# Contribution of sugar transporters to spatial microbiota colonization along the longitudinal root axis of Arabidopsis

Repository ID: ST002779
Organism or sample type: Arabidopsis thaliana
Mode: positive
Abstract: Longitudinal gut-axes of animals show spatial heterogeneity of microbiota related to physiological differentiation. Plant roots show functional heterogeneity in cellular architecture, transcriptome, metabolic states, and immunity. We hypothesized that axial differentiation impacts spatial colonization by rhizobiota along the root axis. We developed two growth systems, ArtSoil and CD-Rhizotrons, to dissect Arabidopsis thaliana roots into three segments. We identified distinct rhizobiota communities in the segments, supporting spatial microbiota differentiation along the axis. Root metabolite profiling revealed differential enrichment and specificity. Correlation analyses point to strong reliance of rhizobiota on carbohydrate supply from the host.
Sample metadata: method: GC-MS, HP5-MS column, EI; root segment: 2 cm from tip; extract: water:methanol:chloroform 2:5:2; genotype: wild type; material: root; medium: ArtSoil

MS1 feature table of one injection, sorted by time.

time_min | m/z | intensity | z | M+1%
14.47 | 132.043 | 1.3e4 | - | -
14.47 | 190.101 | 1.3e4 | - | -
14.47 | 99.043 | 1.2e4 | - | -
14.47 | 260.129 | 1.1e4 | - | -
14.47 | 202.098 | 1.1e4 | - | -
14.47 | 315.140 | 1.0e4 | - | -
14.47 | 72.042 | 9.4e3 | - | -
14.47 | 116.059 | 9.3e3 | - | -
14.47 | 246.121 | 9.0e3 | - | -
14.47 | 191.101 | 7.9e3 | - | -
14.47 | 318.148 | 7.5e3 | - | -
14.47 | 159.066 | 7.0e3 | - | -
14.47 | 374.181 | 6.6e3 | - | -
14.47 | 242.100 | 6.6e3 | - | -
14.47 | 71.994 | 6.2e3 | - | -
14.47 | 288.151 | 6.0e3 | - | -
14.47 | 203.101 | 6.0e3 | - | -
14.47 | 102.045 | 5.9e3 | - | -
14.47 | 257.116 | 5.8e3 | - | -
14.47 | 115.072 | 5.7e3 | - | -
14.47 | 329.157 | 5.7e3 | - | -
14.47 | 86.046 | 5.5e3 | - | -
14.47 | 231.114 | 5.2e3 | - | -
14.47 | 215.106 | 5.2e3 | - | -
14.47 | 200.079 | 5.0e3 | - | -
14.47 | 61.015 | 4.8e3 | - | -
14.47 | 150.059 | 4.5e3 | - | -
14.47 | 134.051 | 4.5e3 | - | -
14.47 | 175.073 | 4.4e3 | - | -
14.47 | 314.135 | 4.1e3 | - | -
14.47 | 115.011 | 3.6e3 | - | -
14.47 | 199.080 | 3.5e3 | - | -
14.47 | 230.121 | 3.4e3 | - | -
14.47 | 272.121 | 3.1e3 | - | -
14.47 | 86.010 | 2.8e3 | - | -
14.47 | 228.081 | 2.8e3 | - | -
14.47 | 340.137 | 2.6e3 | - | -
14.47 | 289.151 | 2.5e3 | - | -
14.47 | 198.069 | 2.3e3 | - | -
14.47 | 156.084 | 2.3e3 | - | -
14.47 | 186.102 | 2.2e3 | - | -
14.47 | 213.092 | 2.1e3 | - | -
14.47 | 60.032 | 2.0e3 | - | -
14.47 | 341.142 | 2.0e3 | - | -
14.47 | 118.048 | 2.0e3 | - | -
14.47 | 273.124 | 1.8e3 | - | -
14.47 | 285.112 | 4.0e3 | - | -
14.47 | 302.165 | 3.7e3 | - | -
14.47 | 84.032 | 3.5e3 | - | -
14.47 | 69.979 | 3.0e3 | - | -
14.47 | 151.052 | 2.6e3 | - | -
14.47 | 214.097 | 2.3e3 | - | -
14.47 | 91.060 | 2.2e3 | - | -
14.47 | 135.059 | 2.0e3 | - | -
14.47 | 85.035 | 1.9e3 | - | -
14.48 | 340.140 | 2.1e3 | - | -
14.49 | 364.198 | 5.7e3 | - | -
14.49 | 277.161 | 5.6e3 | 1 | 31
14.51 | 172.098 | 2.7e3 | - | -
14.51 | 503.244 | 1.1e4 | 1 | 53
14.51 | 403.216 | 1.1e4 | 1 | 41
14.51 | 130.067 | 3.7e3 | - | -
14.51 | 402.204 | 2.0e3 | - | -
14.55 | 303.136 | 2.4e3 | - | -
14.55 | 482.209 | 2.5e3 | 1 | 41
14.55 | 143.061 | 1.8e3 | - | -
14.55 | 129.078 | 9.2e3 | - | -
14.55 | 236.084 | 3.6e3 | 1 | 18
14.55 | 229.120 | 3.2e3 | - | -
14.55 | 231.105 | 2.3e3 | - | -
14.56 | 73.128 | 3.7e3 | - | -
14.56 | 207.046 | 1.9e3 | - | -
14.56 | 218.121 | 4.6e3 | - | -
14.56 | 69.072 | 2.3e3 | - | -
14.56 | 379.231 | 5.6e3 | - | -
14.56 | 380.234 | 2.4e3 | 1 | 37
14.57 | 295.133 | 2.5e3 | 1 | 32
14.61 | 432.217 | 2.9e3 | - | -
14.62 | 318.165 | 7.6e3 | - | -
14.62 | 265.123 | 2.0e3 | - | -
14.62 | 133.055 | 1.4e4 | - | -
14.62 | 305.158 | 1.2e4 | - | -
14.62 | 201.116 | 9.9e3 | - | -
14.62 | 83.054 | 7.0e3 | - | -
14.62 | 216.101 | 6.4e3 | - | -
14.62 | 232.128 | 4.7e3 | - | -
14.62 | 306.160 | 4.3e3 | - | -
14.62 | 262.142 | 3.4e3 | - | -
14.62 | 376.194 | 3.0e3 | 1 | 40
14.62 | 151.051 | 3.0e3 | - | -
14.62 | 278.159 | 2.5e3 | - | -
14.62 | 268.131 | 2.4e3 | - | -
14.62 | 172.105 | 2.4e3 | - | -
14.62 | 142.075 | 2.1e3 | - | -
14.62 | 466.251 | 2.0e3 | 1 | 47
14.62 | 293.146 | 2.0e3 | - | -
14.62 | 186.101 | 1.9e3 | - | -
14.62 | 102.046 | 1.8e3 | - | -
14.63 | 130.078 | 1.2e4 | - | -
14.63 | 105.078 | 1.1e4 | - | -
14.63 | 291.142 | 1.1e4 | - | -
14.63 | 277.161 | 7.6e3 | - | -
14.63 | 307.171 | 6.8e3 | 1 | 33
14.63 | 274.144 | 6.6e3 | - | -
14.63 | 364.197 | 6.2e3 | - | -
14.63 | 190.090 | 5.0e3 | - | -
14.63 | 143.060 | 4.9e3 | - | -
14.63 | 233.136 | 4.8e3 | - | -
14.63 | 100.062 | 4.6e3 | - | -
14.63 | 374.183 | 4.5e3 | 1 | 34
14.63 | 292.143 | 4.0e3 | - | -
14.63 | 207.044 | 3.8e3 | - | -
14.63 | 244.130 | 3.7e3 | - | -
14.63 | 343.164 | 3.6e3 | - | -
14.63 | 300.161 | 3.2e3 | 1 | 30
14.63 | 269.138 | 3.1e3 | - | -
14.63 | 101.046 | 3.0e3 | - | -
14.63 | 203.109 | 2.8e3 | - | -
14.63 | 365.201 | 2.8e3 | - | -
14.63 | 344.168 | 2.7e3 | - | -
14.63 | 210.104 | 2.3e3 | - | -
14.63 | 464.237 | 2.3e3 | 1 | 46
14.63 | 91.059 | 2.3e3 | - | -
14.63 | 293.142 | 2.1e3 | - | -
14.63 | 275.146 | 2.1e3 | - | -
14.63 | 234.121 | 2.1e3 | - | -
14.63 | 332.180 | 2.1e3 | - | -
14.63 | 202.116 | 2.0e3 | - | -
14.63 | 221.098 | 5.7e3 | - | -
14.63 | 150.061 | 5.2e3 | - | -
14.63 | 269.140 | 3.2e3 | - | -
14.63 | 114.044 | 3.2e3 | - | -
14.63 | 115.053 | 1.9e3 | - | -
14.63 | 175.066 | 1.9e3 | - | -
14.63 | 191.102 | 1.3e4 | 1 | 21
14.67 | 206.112 | 2.2e3 | - | -
14.67 | 131.090 | 3.9e3 | - | -
14.67 | 189.092 | 3.2e3 | - | -
14.67 | 156.128 | 5.0e3 | - | -
14.67 | 174.122 | 3.8e3 | - | -
14.68 | 174.121 | 3.8e3 | - | -
14.68 | 244.102 | 2.8e3 | - | -
14.69 | 206.118 | 2.6e3 | - | -
14.69 | 133.049 | 3.0e3 | - | -
14.69 | 273.126 | 2.9e3 | 1 | 28
14.70 | 303.135 | 4.9e3 | 1 | 25
14.71 | 129.044 | 3.5e3 | - | -
14.71 | 218.121 | 8.5e3 | - | -
14.71 | 191.102 | 6.8e3 | - | -
14.71 | 189.088 | 4.8e3 | - | -
14.71 | 450.233 | 3.2e3 | - | -
14.71 | 219.116 | 2.9e3 | 1 | 26
14.71 | 130.074 | 2.8e3 | - | -
14.71 | 467.240 | 1.9e3 | 1 | 42
14.71 | 228.079 | 1.8e3 | - | -
14.72 | 110.027 | 1.3e4 | - | -
14.72 | 361.183 | 4.7e3 | - | -
14.72 | 331.171 | 2.9e3 | - | -
14.72 | 169.077 | 2.7e3 | - | -
14.72 | 467.235 | 2.0e3 | 1 | 40
14.72 | 257.117 | 2.0e3 | - | -
14.72 | 333.181 | 1.9e3 | - | -
14.73 | 359.140 | 1.8e3 | - | -
14.74 | 243.110 | 2.5e3 | - | -
14.75 | 129.044 | 6.9e3 | - | -
14.75 | 299.255 | 9.0e3 | 1 | 30
14.75 | 132.051 | 1.9e3 | - | -
14.75 | 69.072 | 2.3e3 | - | -
14.77 | 324.173 | 4.5e3 | 1 | 24
14.77 | 294.131 | 1.9e3 | - | -
14.78 | 89.046 | 5.2e3 | 1 | 10
14.78 | 204.109 | 5.0e3 | - | -
14.78 | 189.087 | 4.6e3 | - | -
14.78 | 218.117 | 3.1e3 | - | -
14.78 | 305.157 | 2.7e3 | 1 | 33
14.78 | 233.135 | 2.2e3 | - | -
14.78 | 291.141 | 1.8e3 | - | -
14.78 | 217.118 | 1.4e4 | - | -
14.78 | 157.076 | 1.3e4 | - | -
14.78 | 160.087 | 1.0e4 | 1 | 20
14.78 | 129.078 | 9.0e3 | - | -
14.78 | 103.062 | 7.4e3 | 1 | 14
14.78 | 229.119 | 4.6e3 | - | -
14.78 | 191.101 | 2.0e3 | - | -
14.78 | 133.053 | 3.8e3 | - | -
14.78 | 130.075 | 3.3e3 | - | -
14.78 | 201.113 | 2.6e3 | - | -
14.78 | 307.170 | 1.9e3 | - | -
14.79 | 207.042 | 2.4e3 | - | -
14.82 | 218.114 | 8.4e3 | - | -
14.82 | 217.109 | 2.6e3 | - | -
14.83 | 333.155 | 2.2e3 | 1 | 33
14.83 | 219.114 | 1.8e3 | - | -
14.85 | 299.292 | 2.4e3 | 1 | 23
14.89 | 117.042 | 7.1e3 | 1 | 16
14.89 | 244.100 | 5.4e3 | 1 | 24
14.89 | 129.042 | 2.1e3 | - | -
14.89 | 221.096 | 1.9e3 | - | -
14.89 | 204.109 | 4.9e3 | - | -
14.89 | 307.172 | 4.3e3 | 1 | 32
14.89 | 191.101 | 3.8e3 | 1 | 16
14.89 | 189.087 | 3.8e3 | - | -
14.89 | 157.076 | 7.8e3 | 1 | 13
14.89 | 129.078 | 5.7e3 | - | -
14.89 | 103.062 | 4.4e3 | - | -
14.89 | 331.174 | 2.9e3 | - | -
14.89 | 229.117 | 2.5e3 | - | -
14.89 | 305.157 | 2.2e3 | - | -
14.89 | 345.191 | 2.1e3 | 1 | 38
14.95 | 374.145 | 9.8e3 | 1 | 33
14.95 | 333.154 | 1.0e4 | 1 | 31
14.95 | 160.087 | 3.6e3 | 1 | 20
14.98 | 117.042 | 1.1e4 | 1 | 12
14.98 | 69.035 | 8.4e3 | - | -
14.98 | 203.102 | 8.1e3 | - | -
14.98 | 150.057 | 4.1e3 | - | -
14.98 | 167.021 | 3.7e3 | - | -
14.98 | 113.047 | 3.7e3 | - | -
14.98 | 331.173 | 3.6e3 | - | -
14.98 | 155.061 | 3.4e3 | - | -
14.98 | 206.111 | 3.3e3 | - | -
14.98 | 229.118 | 3.2e3 | - | -
14.98 | 242.126 | 2.4e3 | - | -
14.98 | 225.066 | 2.3e3 | - | -
14.98 | 171.089 | 2.1e3 | - | -
14.98 | 347.161 | 1.8e3 | - | -
14.98 | 319.169 | 1.4e4 | 1 | 28
14.98 | 129.042 | 1.3e4 | - | -
14.98 | 189.087 | 1.1e4 | - | -
14.98 | 133.046 | 1.1e4 | - | -
14.98 | 219.120 | 1.1e4 | - | -
14.98 | 205.113 | 1.0e4 | - | -
14.98 | 92.997 | 9.7e3 | 1 | 8
14.98 | 169.076 | 8.4e3 | - | -
14.98 | 305.156 | 7.9e3 | - | -
14.98 | 333.186 | 7.3e3 | - | -
14.98 | 361.186 | 6.8e3 | 1 | 38
14.98 | 345.155 | 6.7e3 | - | -
14.98 | 143.060 | 6.7e3 | 1 | 14
14.98 | 257.114 | 5.9e3 | 1 | 30
14.98 | 271.132 | 5.5e3 | 1 | 28
14.98 | 157.076 | 5.5e3 | 1 | 20
14.98 | 130.076 | 5.0e3 | - | -
14.98 | 306.161 | 4.6e3 | - | -
14.98 | 163.071 | 4.6e3 | - | -
14.98 | 215.103 | 4.3e3 | 1 | 26
14.98 | 317.157 | 4.3e3 | - | -
14.98 | 89.046 | 4.1e3 | 1 | 12
14.98 | 381.133 | 4.1e3 | 1 | 40
14.98 | 360.176 | 3.4e3 | - | -
14.98 | 134.051 | 3.2e3 | - | -
14.98 | 190.091 | 3.2e3 | - | -
14.98 | 101.043 | 3.1e3 | - | -
14.98 | 220.121 | 3.1e3 | - | -
14.98 | 307.155 | 3.0e3 | 1 | 27
14.98 | 81.038 | 2.9e3 | - | -
14.98 | 334.185 | 2.7e3 | - | -
14.98 | 151.048 | 2.7e3 | - | -
14.98 | 132.043 | 2.6e3 | - | -
14.98 | 231.113 | 2.6e3 | - | -
14.98 | 346.155 | 2.6e3 | - | -
14.98 | 72.043 | 2.6e3 | - | -
14.98 | 233.115 | 2.4e3 | - | -
14.98 | 170.081 | 2.4e3 | - | -
14.98 | 232.112 | 2.2e3 | - | -
14.98 | 177.081 | 2.0e3 | 1 | 22
14.98 | 379.181 | 1.9e3 | - | -
14.98 | 318.160 | 1.9e3 | - | -
14.98 | 115.015 | 1.9e3 | - | -
14.99 | 221.096 | 5.8e3 | - | -
14.99 | 245.121 | 2.7e3 | - | -
14.99 | 450.229 | 2.5e3 | - | -
14.99 | 183.060 | 2.1e3 | - | -
14.99 | 471.185 | 1.9e3 | 1 | 47
15.00 | 207.043 | 3.5e3 | - | -
15.00 | 281.065 | 9.5e3 | 1 | 25
15.00 | 429.108 | 4.4e3 | 1 | 40
15.00 | 505.133 | 1.9e3 | 1 | 37
15.01 | 503.131 | 4.4e3 | - | -
15.01 | 341.034 | 4.1e3 | 1 | 27
15.01 | 355.085 | 2.9e3 | 1 | 37
15.01 | 504.133 | 2.6e3 | - | -
15.01 | 415.058 | 2.0e3 | - | -
15.01 | 150.063 | 2.0e3 | - | -
15.06 | 217.114 | 3.9e3 | - | -
15.06 | 117.042 | 3.3e3 | - | -
15.06 | 131.079 | 5.1e3 | - | -
15.06 | 116.058 | 4.0e3 | - | -
15.06 | 129.044 | 2.7e3 | - | -
15.06 | 226.137 | 2.5e3 | - | -
15.06 | 316.190 | 2.0e3 | 1 | 33
15.08 | 133.048 | 2.1e3 | - | -
15.08 | 333.155 | 1.9e3 | - | -
15.09 | 150.063 | 1.9e3 | - | -
15.09 | 217.108 | 2.7e3 | - | -
15.13 | 331.171 | 2.7e3 | - | -
15.16 | 217.117 | 1.1e4 | 1 | 25
15.16 | 221.096 | 2.9e3 | 1 | 25
15.16 | 246.122 | 2.0e3 | - | -
15.19 | 292.149 | 2.1e3 | - | -
15.19 | 333.155 | 2.7e3 | 1 | 25
15.20 | 150.063 | 2.3e3 | - | -
15.21 | 133.045 | 2.8e3 | - | -
15.22 | 217.118 | 1.2e4 | 1 | 23
15.22 | 129.077 | 2.8e3 | - | -
15.22 | 189.086 | 5.9e3 | - | -
15.22 | 133.043 | 3.0e3 | - | -
15.22 | 117.041 | 2.8e3 | - | -
15.26 | 291.147 | 2.6e3 | - | -
15.29 | 207.041 | 2.5e3 | - | -
15.31 | 217.114 | 3.8e3 | - | -
15.31 | 333.200 | 2.6e3 | - | -
15.31 | 237.140 | 5.2e3 | 1 | 20
15.31 | 348.229 | 2.0e3 | - | -
15.31 | 175.155 | 1.8e3 | - | -
15.33 | 117.042 | 6.8e3 | 1 | 11
15.33 | 129.046 | 3.4e3 | - | -
15.33 | 311.254 | 2.0e3 | 1 | 30
15.39 | 133.049 | 2.2e3 | - | -
15.39 | 204.110 | 6.5e3 | - | -
15.40 | 130.075 | 2.0e3 | - | -
15.41 | 117.075 | 3.5e3 | - | -
15.42 | 133.045 | 3.5e3 | - | -
15.42 | 435.205 | 3.0e3 | - | -
15.42 | 286.271 | 2.4e3 | 1 | 30
15.42 | 150.062 | 2.2e3 | - | -
15.42 | 130.073 | 2.1e3 | - | -
15.43 | 205.117 | 1.0e4 | - | -
15.43 | 189.087 | 5.5e3 | - | -
15.43 | 157.076 | 5.2e3 | 1 | 15
15.43 | 129.077 | 4.7e3 | - | -
15.43 | 103.062 | 4.5e3 | - | -
15.43 | 359.170 | 4.4e3 | 1 | 35
15.43 | 277.161 | 3.6e3 | - | -
15.43 | 331.175 | 3.2e3 | - | -
15.43 | 191.102 | 2.9e3 | - | -
15.43 | 143.060 | 2.6e3 | - | -
15.43 | 229.117 | 2.6e3 | - | -
15.43 | 345.155 | 2.2e3 | 1 | 26
15.43 | 206.117 | 1.8e3 | - | -
15.43 | 305.157 | 1.2e4 | 1 | 35
15.43 | 333.155 | 1.1e4 | 1 | 36
15.43 | 433.194 | 5.1e3 | 1 | 40
15.44 | 134.052 | 2.2e3 | - | -
15.46 | 355.088 | 4.0e3 | - | -
15.46 | 267.017 | 2.0e3 | - | -
15.47 | 281.066 | 1.2e4 | - | -
15.47 | 207.044 | 1.2e4 | 1 | 24
15.47 | 369.141 | 7.6e3 | 1 | 39
15.47 | 282.066 | 4.1e3 | - | -
15.47 | 341.037 | 3.1e3 | - | -
15.47 | 140.039 | 3.5e3 | - | -
15.47 | 283.065 | 2.6e3 | 1 | 19
15.48 | 284.254 | 2.0e3 | - | -
15.50 | 172.101 | 4.0e3 | - | -
15.51 | 159.092 | 1.2e4 | 1 | 18
15.51 | 83.054 | 6.6e3 | - | -
15.51 | 105.042 | 6.3e3 | - | -
15.51 | 121.107 | 4.8e3 | - | -
15.51 | 154.142 | 3.9e3 | - | -
15.51 | 153.136 | 3.5e3 | - | -
15.51 | 101.011 | 3.2e3 | - | -
15.51 | 86.057 | 3.2e3 | - | -
15.51 | 123.123 | 3.2e3 | - | -
15.51 | 139.119 | 3.1e3 | - | -
15.51 | 174.114 | 3.0e3 | - | -
15.51 | 209.201 | 2.5e3 | - | -
15.51 | 99.032 | 2.3e3 | - | -
15.51 | 101.045 | 2.1e3 | - | -
15.51 | 115.058 | 1.8e3 | - | -
15.51 | 257.206 | 1.5e4 | 1 | 24
15.51 | 269.276 | 1.4e4 | 1 | 26
15.51 | 111.087 | 1.3e4 | - | -
15.51 | 227.158 | 1.1e4 | 1 | 20
15.51 | 97.070 | 1.0e4 | - | -
15.51 | 97.105 | 1.0e4 | - | -
15.51 | 215.157 | 1.0e4 | - | -
15.51 | 85.052 | 9.9e3 | - | -
15.51 | 271.221 | 9.8e3 | 1 | 31
15.51 | 69.035 | 9.7e3 | - | -
15.51 | 109.107 | 9.5e3 | 1 | 14
15.51 | 84.061 | 8.5e3 | - | -
15.51 | 99.069 | 8.5e3 | - | -
15.51 | 213.142 | 8.4e3 | 1 | 20
15.51 | 299.256 | 7.9e3 | 1 | 28
15.51 | 93.074 | 7.8e3 | - | -
15.51 | 89.046 | 7.8e3 | - | -
15.51 | 241.175 | 7.5e3 | - | -
15.51 | 112.094 | 6.9e3 | - | -
15.51 | 173.107 | 6.9e3 | - | -
15.51 | 195.184 | 6.7e3 | - | -
15.51 | 157.077 | 6.7e3 | 1 | 17
15.51 | 199.125 | 6.6e3 | 1 | 22
15.51 | 283.224 | 6.3e3 | 1 | 29
15.51 | 111.118 | 4.9e3 | - | -
15.51 | 71.089 | 4.8e3 | - | -
15.51 | 188.129 | 4.8e3 | - | -
15.51 | 255.191 | 4.7e3 | - | -
15.51 | 135.123 | 4.5e3 | 1 | 12
15.51 | 312.264 | 4.3e3 | - | -
